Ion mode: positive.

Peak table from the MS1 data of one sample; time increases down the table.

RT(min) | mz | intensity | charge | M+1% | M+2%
6.90 | 110.021 | 1.9e1 | - | - | -
6.90 | 102.014 | 1.8e1 | - | - | -
6.93 | 130.968 | 7.1e1 | - | - | -
6.93 | 111.519 | 1.1e1 | - | - | -
6.93 | 130.966 | 6.7e1 | - | - | -
6.93 | 111.981 | 2.1e1 | - | - | -
6.98 | 285.174 | 5.0e1 | - | - | -
6.98 | 110.017 | 2.0e1 | - | - | -
6.99 | 599.309 | 6.2e1 | - | - | -
7.01 | 169.976 | 1.5e1 | - | - | -
7.02 | 186.959 | 4.5e1 | - | - | -
7.03 | 557.157 | 5.7e1 | - | - | -
7.06 | 141.961 | 4.5e1 | - | - | -
7.06 | 130.007 | 1.4e1 | - | - | -
7.08 | 114.972 | 1.5e1 | - | - | -
7.09 | 330.075 | 5.3e1 | - | - | -
7.10 | 154.993 | 1.6e1 | - | - | -
7.10 | 685.100 | 1.4e1 | - | - | -
7.11 | 171.989 | 1.3e1 | - | - | -
7.15 | 307.090 | 5.8e1 | - | - | -
7.15 | 150.138 | 2.3e1 | - | - | -
7.15 | 361.287 | 1.6e1 | - | - | -
7.16 | 360.276 | 6.1e1 | - | - | -
7.16 | 374.293 | 5.6e1 | - | - | -
7.16 | 594.279 | 4.6e1 | - | - | -
7.16 | 167.143 | 4.1e1 | - | - | -
7.16 | 265.219 | 3.4e1 | - | - | -
7.16 | 107.085 | 2.8e1 | - | - | -
7.16 | 595.292 | 2.8e1 | - | - | -
7.16 | 382.146 | 2.2e1 | - | - | -
7.16 | 229.196 | 1.8e1 | - | - | -
7.17 | 1091.491 | 6.0e1 | 1 | 103 | -
7.17 | 133.105 | 5.2e1 | 1 | 12 | -
7.17 | 682.199 | 5.0e1 | - | - | -
7.17 | 387.144 | 4.5e1 | - | - | -
7.17 | 239.177 | 4.0e1 | - | - | -
7.17 | 1093.526 | 3.3e1 | - | - | -
7.17 | 693.353 | 3.0e1 | - | - | -
7.17 | 764.298 | 2.4e1 | 1 | 54 | -
7.17 | 696.414 | 1.6e1 | - | - | -
